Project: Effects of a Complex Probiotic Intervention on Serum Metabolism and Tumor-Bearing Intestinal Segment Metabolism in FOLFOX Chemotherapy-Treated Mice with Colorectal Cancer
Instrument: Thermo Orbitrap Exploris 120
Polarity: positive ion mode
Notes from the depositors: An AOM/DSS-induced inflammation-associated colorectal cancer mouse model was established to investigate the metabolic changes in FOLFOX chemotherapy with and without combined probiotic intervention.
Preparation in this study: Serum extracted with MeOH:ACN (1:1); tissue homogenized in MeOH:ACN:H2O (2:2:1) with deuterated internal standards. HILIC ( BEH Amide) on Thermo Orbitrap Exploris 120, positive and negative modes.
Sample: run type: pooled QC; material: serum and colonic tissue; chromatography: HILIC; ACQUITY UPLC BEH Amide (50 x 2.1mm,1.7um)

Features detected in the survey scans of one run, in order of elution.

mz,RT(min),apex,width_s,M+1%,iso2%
334.113,2.89,2.4e5,4,-,-
557.125,2.90,7.8e5,3,-,-
101.107,2.90,6.8e5,8,-,-
420.017,2.90,5.1e5,5,-,-
371.265,2.90,4.5e5,7,-,-
223.031,2.90,4.3e5,3,-,-
310.965,2.90,3.7e5,5,-,-
274.187,2.91,2.1e6,6,12,-
120.095,2.91,1.8e6,5,-,-
162.112,2.91,1.4e6,3,-,-
136.076,2.91,1.3e6,3,-,-
83.060,2.91,1.3e6,13,-,-
169.986,2.91,1.2e6,6,-,-
310.140,2.91,1.1e6,3,-,-
106.086,2.91,1.1e6,3,-,-
147.044,2.91,1.1e6,3,-,-
122.106,2.91,8.8e5,7,-,-
329.065,2.91,7.5e5,3,-,-
316.187,2.91,7.1e5,4,-,-
232.154,2.91,7.1e5,3,-,-
345.043,2.91,6.9e5,3,-,-
164.109,2.91,6.4e5,5,-,-
307.096,2.91,5.5e5,3,-,-
264.071,2.91,5.3e5,3,-,-
123.044,2.91,4.7e5,3,-,-
454.079,2.91,4.3e5,3,-,-
332.122,2.91,4.1e5,3,-,-
272.160,2.91,3.5e5,3,-,-
348.095,2.91,3.4e5,3,-,-
120.067,2.91,2.6e5,5,-,-
119.118,2.92,3.7e6,5,6,-
299.119,2.92,2.0e6,3,-,-
188.176,2.92,1.9e6,17,-,-
120.096,2.92,1.8e6,5,-,-
141.066,2.92,1.6e6,3,-,-
315.092,2.92,1.0e6,3,-,-
142.035,2.92,9.2e5,10,-,-
188.128,2.92,7.6e5,5,-,-
433.248,2.92,7.2e5,2,-,-
419.107,2.92,6.0e5,3,-,-
185.960,2.92,5.5e5,7,-,-
184.003,2.92,4.1e5,6,-,-
97.076,2.92,3.9e5,13,-,-
188.074,2.92,3.7e5,3,-,-
225.207,2.92,2.8e5,15,-,-
174.112,2.92,2.7e5,3,-,-
120.137,2.92,2.6e5,3,-,-
332.956,2.92,2.5e5,3,-,-
145.133,2.93,1.9e6,3,-,-
318.191,2.93,1.1e6,3,-,-
309.138,2.93,1.0e6,3,-,-
129.113,2.93,9.4e5,11,-,-
171.149,2.93,7.7e5,19,-,-
180.102,2.93,4.3e5,3,-,-
212.103,2.93,3.5e5,3,-,-
246.145,2.94,2.3e6,3,-,-
274.049,2.94,1.1e6,5,-,-
237.181,2.94,1.1e6,8,-,-
313.058,2.94,8.8e5,3,-,-
85.028,2.94,8.0e5,3,-,-
161.128,2.94,7.7e5,3,-,-
284.100,2.94,7.7e5,3,-,-
360.249,2.94,7.7e5,3,-,-
200.103,2.94,2.8e5,4,-,-
145.049,2.95,2.5e6,3,-,-
214.039,2.95,2.4e6,3,-,-
85.029,2.95,1.8e6,3,-,-
198.061,2.95,1.7e6,3,-,-
199.145,2.95,1.5e6,3,-,-
144.102,2.95,9.6e5,5,-,-
239.087,2.95,9.3e5,3,-,-
255.065,2.95,8.6e5,3,-,-
158.012,2.95,7.2e5,11,-,-
406.139,2.95,7.1e5,3,-,-
286.114,2.95,4.9e5,3,-,-
160.034,2.95,4.2e5,3,-,-
305.207,2.96,3.7e6,3,-,-
323.217,2.96,3.4e6,3,-,-
329.032,2.96,1.1e6,5,-,-
296.124,2.96,1.0e6,3,-,-
100.113,2.96,7.9e5,3,-,-
307.223,2.96,6.2e5,3,-,-
176.122,2.96,3.5e5,10,-,-
347.193,2.96,2.9e5,4,-,-
323.039,2.98,2.6e6,3,-,-
201.934,2.98,9.8e5,5,-,-
160.901,2.99,2.5e6,3,-,-
134.117,2.99,5.0e5,6,-,-
119.118,3.00,3.7e6,3,-,-
316.785,3.00,2.1e6,2,-,-
278.952,3.00,1.9e6,9,14,32
294.929,3.00,1.6e6,9,-,-
370.754,3.00,1.4e6,2,-,-
183.005,3.00,1.2e6,3,-,-
196.952,3.00,3.7e5,11,-,-
193.961,3.00,3.5e5,5,-,-
120.966,3.00,3.1e5,8,-,-
140.047,3.01,3.2e6,5,-,-
387.936,3.01,2.6e6,3,-,-
218.943,3.01,2.1e6,6,-,-
376.929,3.01,1.8e6,6,19,32
289.959,3.01,1.5e6,3,-,-
438.033,3.01,1.4e6,2,-,-
392.906,3.01,1.4e6,5,-,-
485.913,3.01,1.1e6,3,-,-
536.010,3.01,1.1e6,2,-,-
193.998,3.01,8.8e5,4,-,-
139.914,3.01,8.6e5,18,-,-
583.890,3.01,7.9e5,3,-,-
342.054,3.01,7.2e5,2,-,-
474.906,3.01,7.2e5,5,-,-
389.934,3.01,7.1e5,2,-,-
572.883,3.01,5.4e5,4,-,-
490.883,3.01,5.1e5,5,-,-
189.967,3.01,4.2e5,5,-,-
279.110,3.01,4.2e5,5,-,-
356.855,3.01,3.8e5,5,-,-
394.904,3.01,3.6e5,5,-,-
476.904,3.01,3.4e5,5,-,-
375.803,3.01,3.1e5,5,-,-
176.861,3.01,3.0e5,6,-,-
389.952,3.01,3.0e5,3,-,-
176.891,3.01,2.8e5,6,-,-
257.992,3.01,2.6e5,5,-,-
316.920,3.02,3.2e6,5,9,22
414.897,3.02,2.1e6,4,-,-
512.874,3.02,1.2e6,4,-,-
767.717,3.02,1.1e6,3,-,-
806.654,3.02,9.6e5,4,31,-
220.901,3.02,9.1e5,4,-,-
526.772,3.02,9.1e5,5,-,-
610.851,3.02,8.8e5,3,-,-
966.643,3.02,7.6e5,4,-,-
237.892,3.02,6.1e5,4,-,-
320.876,3.02,6.1e5,4,-,-
112.896,3.02,5.7e5,5,-,-
335.868,3.02,5.6e5,4,-,-
416.855,3.02,5.3e5,3,-,-
454.832,3.02,5.0e5,5,-,-
416.895,3.02,5.0e5,4,-,-
722.727,3.02,4.8e5,3,-,-
708.827,3.02,4.6e5,3,-,-
572.784,3.02,4.5e5,3,-,-
514.871,3.02,4.2e5,3,-,-
906.621,3.02,4.2e5,3,-,-
886.650,3.02,3.9e5,3,-,-
208.013,3.02,3.9e5,5,-,-
739.688,3.02,3.6e5,3,-,-
650.786,3.02,3.5e5,3,-,-
588.811,3.02,3.4e5,3,-,-
756.680,3.02,3.3e5,3,-,-
588.860,3.02,3.0e5,4,-,-
710.792,3.02,2.9e5,5,-,-
473.784,3.02,2.8e5,5,-,-
308.850,3.02,2.7e5,3,-,-
532.845,3.03,3.2e6,3,10,-
238.913,3.03,3.0e6,4,-,-
192.906,3.03,2.8e6,5,-,-
434.867,3.03,2.8e6,4,8,-
962.681,3.03,2.7e6,3,-,-
584.814,3.03,2.7e6,4,12,53
960.691,3.03,2.0e6,3,-,-
318.878,3.03,1.9e6,4,-,-
920.756,3.03,1.8e6,3,-,-
964.663,3.03,1.5e6,3,-,-
922.754,3.03,1.5e6,3,-,-
728.800,3.03,1.3e6,3,-,-
334.873,3.03,1.3e6,5,-,-
388.860,3.03,1.2e6,4,-,-
140.936,3.03,1.1e6,5,-,-
1060.658,3.03,1.0e6,3,-,-
865.697,3.03,1.0e6,3,-,-
474.803,3.03,9.8e5,4,-,-
814.722,3.03,9.7e5,3,-,-
717.740,3.03,9.5e5,3,-,-
737.707,3.03,9.3e5,3,-,-
835.684,3.03,9.2e5,3,-,-
826.780,3.03,9.1e5,3,-,-
376.825,3.03,8.9e5,5,-,-
1062.638,3.03,8.8e5,3,-,-
785.701,3.03,8.6e5,3,-,-
624.750,3.03,8.5e5,4,-,-
804.672,3.03,8.4e5,3,-,-
122.924,3.03,8.3e5,5,-,-
728.761,3.03,8.2e5,3,-,-
736.713,3.03,8.1e5,3,-,-
166.950,3.03,7.9e5,5,-,-
836.676,3.03,7.7e5,3,-,-
884.673,3.03,7.7e5,3,-,-
514.833,3.03,7.7e5,3,-,-
982.650,3.03,7.2e5,3,79,65
816.707,3.03,7.1e5,3,-,-
834.688,3.03,6.9e5,3,-,-
786.693,3.03,6.5e5,3,-,-
934.654,3.03,6.2e5,3,-,-
706.695,3.03,6.0e5,3,-,-
432.851,3.03,6.0e5,3,-,-
883.677,3.03,5.8e5,3,-,-
687.724,3.03,5.7e5,3,-,-
708.693,3.03,5.7e5,3,-,-
718.731,3.03,5.7e5,3,-,-
885.665,3.03,5.4e5,3,-,-
1064.623,3.03,5.3e5,3,-,-
194.905,3.03,5.1e5,5,-,-
904.639,3.03,4.7e5,3,55,-
612.811,3.03,4.7e5,4,-,-
867.678,3.03,4.5e5,3,-,-
769.696,3.03,4.2e5,4,-,-
74.085,3.03,4.2e5,3,-,-
433.845,3.03,4.0e5,4,-,-
490.833,3.03,3.7e5,3,-,-
688.717,3.03,3.7e5,3,-,-
534.825,3.03,3.4e5,3,-,-
1002.616,3.03,3.3e5,3,-,-
854.656,3.03,3.3e5,3,-,-
212.068,3.03,3.3e5,3,-,-
516.832,3.03,3.3e5,3,-,-
362.905,3.03,2.6e5,3,-,-
630.782,3.04,2.5e6,5,17,41
668.737,3.04,1.7e6,4,39,65
532.805,3.04,1.6e6,5,-,-
866.685,3.04,1.4e6,4,-,-
474.784,3.04,1.1e6,5,-,-
608.718,3.04,1.0e6,4,-,-
534.805,3.04,6.6e5,5,-,-
294.879,3.04,5.5e5,5,-,-
390.858,3.04,5.1e5,4,-,-
610.720,3.04,5.1e5,4,-,-
572.762,3.04,4.8e5,4,-,-
380.839,3.04,4.3e5,3,-,-
887.643,3.04,3.7e5,3,-,-
552.809,3.04,3.5e5,4,-,-
574.881,3.04,2.8e5,4,-,-
381.159,3.04,2.7e5,5,-,-
888.633,3.04,2.7e5,3,-,-
428.796,3.05,3.0e6,5,-,-
338.076,3.05,2.9e6,3,-,-
472.785,3.05,2.8e6,5,-,-
180.871,3.05,2.1e6,7,-,-
274.852,3.05,1.8e6,7,-,-
632.761,3.05,1.2e6,5,18,-
374.809,3.05,1.2e6,5,-,-
156.042,3.05,1.0e6,6,-,-
570.760,3.05,9.5e5,5,-,-
182.888,3.05,8.4e5,4,-,-
670.718,3.05,8.4e5,5,-,-
510.741,3.05,7.5e5,5,-,-
534.784,3.05,6.8e5,5,-,-
808.637,3.05,6.8e5,5,-,-
280.865,3.05,5.7e5,3,-,-
378.842,3.05,5.6e5,3,-,-
376.807,3.05,5.6e5,5,-,-
276.850,3.05,5.2e5,6,-,-
772.662,3.05,4.2e5,4,-,-
512.740,3.05,3.5e5,5,-,-
536.785,3.05,3.5e5,5,-,-
282.862,3.05,3.5e5,3,-,-
636.743,3.05,3.4e5,3,-,-
730.742,3.05,3.4e5,4,-,-
334.814,3.05,3.2e5,5,-,-
184.886,3.05,3.2e5,3,-,-
968.619,3.05,3.0e5,4,-,-
412.764,3.06,3.0e6,4,-,-
86.909,3.06,2.1e6,5,-,-
474.764,3.06,1.3e6,5,-,-
414.762,3.06,1.2e6,5,-,-
672.696,3.06,7.1e5,3,-,-
634.739,3.06,6.7e5,3,-,-
222.823,3.06,5.5e5,5,-,-
574.718,3.06,5.3e5,3,-,-
476.763,3.06,4.8e5,5,-,-
138.919,3.06,4.6e5,7,-,-
572.739,3.06,4.5e5,5,-,-
246.156,3.06,4.1e5,5,-,-
224.821,3.06,3.4e5,3,-,-
512.719,3.06,3.2e5,3,-,-
120.095,3.06,3.1e5,3,-,-
468.731,3.06,2.7e5,3,-,-
103.095,3.07,1.1e6,4,-,-
129.113,3.07,7.5e5,3,-,-
636.719,3.07,6.2e5,4,-,-
284.064,3.07,4.9e5,2,-,-
305.093,3.07,4.4e5,3,-,-
536.763,3.07,3.6e5,5,-,-
278.829,3.07,3.2e5,7,-,-
350.896,3.07,2.6e5,7,-,-
232.842,3.09,3.2e6,7,-,-
370.754,3.09,2.3e6,5,-,-
414.743,3.09,1.5e6,5,-,-
376.788,3.09,1.3e6,5,-,-
372.752,3.09,1.1e6,5,-,-
276.831,3.09,9.7e5,7,-,-
234.840,3.09,9.5e5,6,-,-
478.742,3.09,6.6e5,6,-,-
416.742,3.09,6.5e5,5,-,-
674.675,3.09,5.8e5,5,-,-
237.004,3.09,5.1e5,3,-,-
378.786,3.09,4.9e5,5,-,-
538.743,3.09,4.5e5,5,-,-
516.698,3.09,4.3e5,5,-,-
338.832,3.09,3.5e5,5,-,-
638.699,3.10,1.7e6,5,19,59
476.744,3.10,1.5e6,5,-,-
162.112,3.10,1.5e6,3,-,-
174.123,3.10,7.7e5,4,-,-
514.699,3.10,7.5e5,5,-,-
255.145,3.10,5.8e5,13,-,-
776.611,3.10,4.9e5,5,44,80
161.092,3.10,4.6e5,3,-,-
318.783,3.10,4.2e5,5,-,-
838.612,3.10,3.8e5,4,-,-
438.788,3.10,3.2e5,5,-,-
614.653,3.10,3.0e5,5,-,-
477.739,3.10,3.0e5,9,-,-
454.698,3.10,2.8e5,4,-,-
122.106,3.10,2.7e5,14,-,-
121.099,3.10,2.5e5,15,-,-
642.697,3.10,2.5e5,5,-,-
540.742,3.10,2.4e5,5,-,-
262.165,3.10,2.4e5,3,-,-
85.131,3.11,3.3e6,2,-,-
260.171,3.11,2.8e6,5,10,-
576.699,3.11,1.1e6,5,23,48
676.653,3.11,9.5e5,5,20,64
738.654,3.11,5.0e5,5,30,59
415.738,3.11,4.9e5,8,-,-
452.699,3.11,4.8e5,6,-,-
876.569,3.11,4.4e5,4,57,67
191.102,3.11,3.7e5,3,-,-
127.050,3.11,3.3e5,11,-,-
840.612,3.11,3.0e5,5,-,-
227.031,3.11,2.7e5,3,-,-
131.101,3.11,2.7e5,14,-,-
267.014,3.11,2.6e5,3,-,-
306.048,3.12,5.8e5,3,-,-
170.117,3.12,5.3e5,8,-,-
333.793,3.12,4.5e5,10,-,-
256.082,3.12,3.3e5,3,-,-
354.780,3.12,3.0e5,10,-,-
218.138,3.13,3.2e6,3,10,-
114.031,3.13,2.2e6,3,-,-
77.079,3.13,1.2e6,4,-,-
122.082,3.14,9.8e5,3,-,-
158.188,3.14,3.4e5,3,-,-
76.079,3.14,3.3e5,3,-,-
161.198,3.14,3.3e5,3,-,-
167.244,3.15,2.5e6,3,-,-
83.120,3.15,1.2e6,4,-,-
86.129,3.15,6.2e5,4,-,-
170.254,3.15,5.5e5,3,-,-
277.826,3.15,3.2e5,11,-,-
177.087,3.16,9.7e5,3,-,-
146.081,3.16,9.5e5,5,-,-
130.086,3.16,4.7e5,5,-,-
252.999,3.16,3.4e5,3,-,-
196.097,3.19,1.1e6,3,-,-
131.118,3.19,1.1e6,8,7,-
298.813,3.19,8.1e5,12,-,-
302.218,3.19,6.4e5,3,-,-
285.119,3.19,5.7e5,2,-,-
117.102,3.19,4.0e5,13,-,-
186.112,3.19,3.5e5,4,-,-
276.065,3.19,3.2e5,7,-,-
120.109,3.19,2.4e5,10,-,-
148.097,3.20,2.5e6,8,8,-
283.062,3.20,2.1e6,3,9,10
184.090,3.20,1.7e6,3,9,6
112.087,3.20,1.4e6,8,-,-
201.117,3.20,9.8e5,3,21,-
75.055,3.20,9.1e5,12,-,-
212.092,3.20,5.1e5,3,-,-
228.080,3.20,4.9e5,3,-,-
127.097,3.20,4.8e5,10,-,-
195.881,3.20,4.2e5,16,-,-
244.058,3.20,3.3e5,3,-,-
157.097,3.20,2.8e5,6,-,-
168.077,3.20,2.7e5,6,-,-
146.165,3.21,3.2e6,10,-,-
188.176,3.21,2.6e6,10,10,-
173.103,3.21,2.3e6,8,7,11
198.076,3.21,1.7e6,3,-,-
70.065,3.21,1.6e6,10,7,-
317.193,3.21,1.5e6,8,12,-
199.119,3.21,8.6e5,4,-,-
97.076,3.21,7.5e5,9,-,-
156.149,3.21,5.7e5,9,-,-
120.011,3.21,5.5e5,5,-,-
294.181,3.21,5.1e5,4,-,-
332.031,3.21,4.6e5,9,-,-
88.112,3.21,4.1e5,8,-,-
329.182,3.21,4.0e5,3,-,-
216.868,3.21,3.3e5,12,-,-
144.102,3.21,2.9e5,3,-,-
174.149,3.21,2.4e5,3,-,-
104.070,3.22,2.3e6,4,-,-
207.097,3.22,1.8e6,3,7,-
241.155,3.22,1.5e6,13,12,-
165.051,3.22,1.4e6,13,-,-
74.096,3.22,1.1e6,11,-,-
159.168,3.22,1.1e6,9,-,-
